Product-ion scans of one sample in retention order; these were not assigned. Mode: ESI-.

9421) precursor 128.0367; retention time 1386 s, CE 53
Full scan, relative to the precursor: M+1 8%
[
m/z 57.319 intensiteit 16
m/z 63.419 intensiteit 17
m/z 74.075 intensiteit 17
m/z 77.662 intensiteit 17
m/z 79.742 intensiteit 21
m/z 79.768 intensiteit 16
m/z 82.426 intensiteit 17
m/z 100.936 intensiteit 18
m/z 102.657 intensiteit 19
m/z 128.037 intensiteit 100
]

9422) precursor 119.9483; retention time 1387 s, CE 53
[
m/z 56.020 intensiteit 3
m/z 58.759 intensiteit 3
m/z 61.988 intensiteit 100
m/z 71.443 intensiteit 4
m/z 90.179 intensiteit 4
m/z 91.991 intensiteit 6
]

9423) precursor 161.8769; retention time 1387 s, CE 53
[
m/z 72.828 intensiteit 28
m/z 74.859 intensiteit 31
m/z 91.991 intensiteit 48
m/z 102.543 intensiteit 30
m/z 129.468 intensiteit 32
m/z 135.406 intensiteit 30
m/z 143.867 intensiteit 100
m/z 161.877 intensiteit 48
]

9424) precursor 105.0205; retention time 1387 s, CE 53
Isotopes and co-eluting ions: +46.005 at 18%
[
m/z 59.014 intensiteit 100
m/z 69.016 intensiteit 14
m/z 75.088 intensiteit 14
m/z 87.066 intensiteit 14
]

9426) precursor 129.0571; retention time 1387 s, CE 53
[
m/z 53.292 intensiteit 9
m/z 56.189 intensiteit 11
m/z 84.944 intensiteit 100
m/z 95.189 intensiteit 11
]

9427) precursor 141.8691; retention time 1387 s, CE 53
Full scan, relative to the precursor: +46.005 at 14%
[
m/z 59.766 intensiteit 87
m/z 59.893 intensiteit 82
m/z 63.295 intensiteit 80
m/z 77.343 intensiteit 90
m/z 91.953 intensiteit 100
]

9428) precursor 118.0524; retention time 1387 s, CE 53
[
m/z 67.526 intensiteit 91
m/z 73.427 intensiteit 77
m/z 74.025 intensiteit 100
m/z 75.513 intensiteit 98
m/z 77.889 intensiteit 90
m/z 85.232 intensiteit 78
m/z 100.570 intensiteit 74
]

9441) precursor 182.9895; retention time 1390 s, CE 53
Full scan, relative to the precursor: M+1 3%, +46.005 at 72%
[
m/z 68.996 intensiteit 100
m/z 112.987 intensiteit 25
]

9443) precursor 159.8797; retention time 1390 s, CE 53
[
m/z 54.003 intensiteit 12
m/z 61.988 intensiteit 100
m/z 141.869 intensiteit 82
m/z 159.880 intensiteit 66
]

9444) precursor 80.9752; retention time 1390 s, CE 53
[
m/z 59.647 intensiteit 100
]

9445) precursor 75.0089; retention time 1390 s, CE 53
[
m/z 56.413 intensiteit 9
m/z 62.268 intensiteit 9
m/z 75.009 intensiteit 100
]

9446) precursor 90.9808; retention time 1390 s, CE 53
[
m/z 57.550 intensiteit 78
m/z 58.178 intensiteit 86
m/z 62.023 intensiteit 85
m/z 77.436 intensiteit 92
m/z 78.435 intensiteit 100
m/z 82.758 intensiteit 88
]

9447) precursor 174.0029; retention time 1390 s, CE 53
[
m/z 53.384 intensiteit 6
m/z 61.988 intensiteit 100
m/z 65.483 intensiteit 6
m/z 72.375 intensiteit 5
m/z 79.767 intensiteit 6
m/z 85.207 intensiteit 6
m/z 86.699 intensiteit 8
m/z 87.699 intensiteit 6
m/z 104.388 intensiteit 6
m/z 109.863 intensiteit 6
m/z 125.989 intensiteit 7
]

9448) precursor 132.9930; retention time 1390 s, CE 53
[
m/z 68.996 intensiteit 100
m/z 71.014 intensiteit 24
m/z 91.991 intensiteit 32
m/z 115.005 intensiteit 33
]

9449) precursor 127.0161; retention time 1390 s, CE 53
[
m/z 77.877 intensiteit 6
m/z 82.947 intensiteit 100
m/z 91.990 intensiteit 8
]

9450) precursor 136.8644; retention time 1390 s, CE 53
[
m/z 52.439 intensiteit 25
m/z 54.181 intensiteit 30
m/z 58.213 intensiteit 27
m/z 59.467 intensiteit 27
m/z 62.052 intensiteit 26
m/z 69.359 intensiteit 27
m/z 82.494 intensiteit 29
m/z 89.270 intensiteit 29
m/z 93.035 intensiteit 53
m/z 110.487 intensiteit 40
m/z 118.430 intensiteit 36
m/z 136.864 intensiteit 100
]

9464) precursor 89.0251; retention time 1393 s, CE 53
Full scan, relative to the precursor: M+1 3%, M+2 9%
[
m/z 53.649 intensiteit 1
m/z 59.702 intensiteit 1
m/z 65.195 intensiteit 1
m/z 67.584 intensiteit 2
m/z 70.335 intensiteit 1
m/z 89.025 intensiteit 100
]

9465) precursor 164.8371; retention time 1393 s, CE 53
[
m/z 78.960 intensiteit 30
m/z 91.990 intensiteit 26
m/z 96.961 intensiteit 16
m/z 102.125 intensiteit 12
m/z 119.114 intensiteit 16
m/z 164.837 intensiteit 100
]

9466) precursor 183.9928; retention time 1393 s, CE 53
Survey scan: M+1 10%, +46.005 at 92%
[
m/z 57.976 intensiteit 19
m/z 68.996 intensiteit 100
m/z 69.999 intensiteit 47
m/z 71.966 intensiteit 8
m/z 91.989 intensiteit 12
m/z 113.991 intensiteit 28
]

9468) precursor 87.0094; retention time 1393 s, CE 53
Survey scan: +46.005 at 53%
[
m/z 50.577 intensiteit 64
m/z 51.675 intensiteit 46
m/z 54.249 intensiteit 59
m/z 55.043 intensiteit 51
m/z 55.376 intensiteit 60
m/z 55.383 intensiteit 53
m/z 87.010 intensiteit 100
]

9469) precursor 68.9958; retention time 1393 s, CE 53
[
m/z 61.660 intensiteit 100
]

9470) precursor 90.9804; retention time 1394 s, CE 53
[
m/z 56.083 intensiteit 85
m/z 61.449 intensiteit 100
m/z 65.575 intensiteit 79
m/z 81.962 intensiteit 89
]

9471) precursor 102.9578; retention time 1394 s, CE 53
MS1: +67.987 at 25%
[
m/z 81.883 intensiteit 98
m/z 81.899 intensiteit 100
m/z 81.960 intensiteit 100
]

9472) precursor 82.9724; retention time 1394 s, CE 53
[
m/z 56.950 intensiteit 90
m/z 58.000 intensiteit 92
m/z 67.660 intensiteit 100
]

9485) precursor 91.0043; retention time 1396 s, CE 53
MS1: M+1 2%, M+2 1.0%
[
m/z 64.441 intensiteit 90
m/z 72.869 intensiteit 100
]

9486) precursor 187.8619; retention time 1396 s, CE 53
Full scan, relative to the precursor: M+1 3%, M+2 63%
[
m/z 61.988 intensiteit 100
m/z 141.869 intensiteit 59
m/z 159.880 intensiteit 41
m/z 187.862 intensiteit 5
]

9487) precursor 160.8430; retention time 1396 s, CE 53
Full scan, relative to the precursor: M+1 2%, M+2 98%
[
m/z 53.230 intensiteit 3
m/z 54.834 intensiteit 3
m/z 68.021 intensiteit 3
m/z 85.666 intensiteit 3
m/z 132.920 intensiteit 4
m/z 142.471 intensiteit 4
m/z 148.328 intensiteit 3
m/z 160.843 intensiteit 100
]

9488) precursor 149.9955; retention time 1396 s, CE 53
[
m/z 76.054 intensiteit 86
m/z 89.000 intensiteit 100
m/z 105.850 intensiteit 93
m/z 128.871 intensiteit 95
]

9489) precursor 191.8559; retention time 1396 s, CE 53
[
m/z 57.015 intensiteit 5
m/z 61.988 intensiteit 100
m/z 80.928 intensiteit 6
m/z 91.991 intensiteit 12
m/z 145.864 intensiteit 47
m/z 146.958 intensiteit 7
m/z 163.874 intensiteit 26
]

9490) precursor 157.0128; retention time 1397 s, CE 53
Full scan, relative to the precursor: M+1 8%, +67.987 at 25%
[
m/z 52.938 intensiteit 23
m/z 67.955 intensiteit 25
m/z 89.025 intensiteit 100
m/z 91.990 intensiteit 40
]

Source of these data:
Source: Mus musculus
MS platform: Thermo Q Exactive Orbitrap
Treatment: intracerebroventricular leptin
Time: 4 h after injection
Material: duodenum intestinal content
Dose: 3 µg per mouse
Sample: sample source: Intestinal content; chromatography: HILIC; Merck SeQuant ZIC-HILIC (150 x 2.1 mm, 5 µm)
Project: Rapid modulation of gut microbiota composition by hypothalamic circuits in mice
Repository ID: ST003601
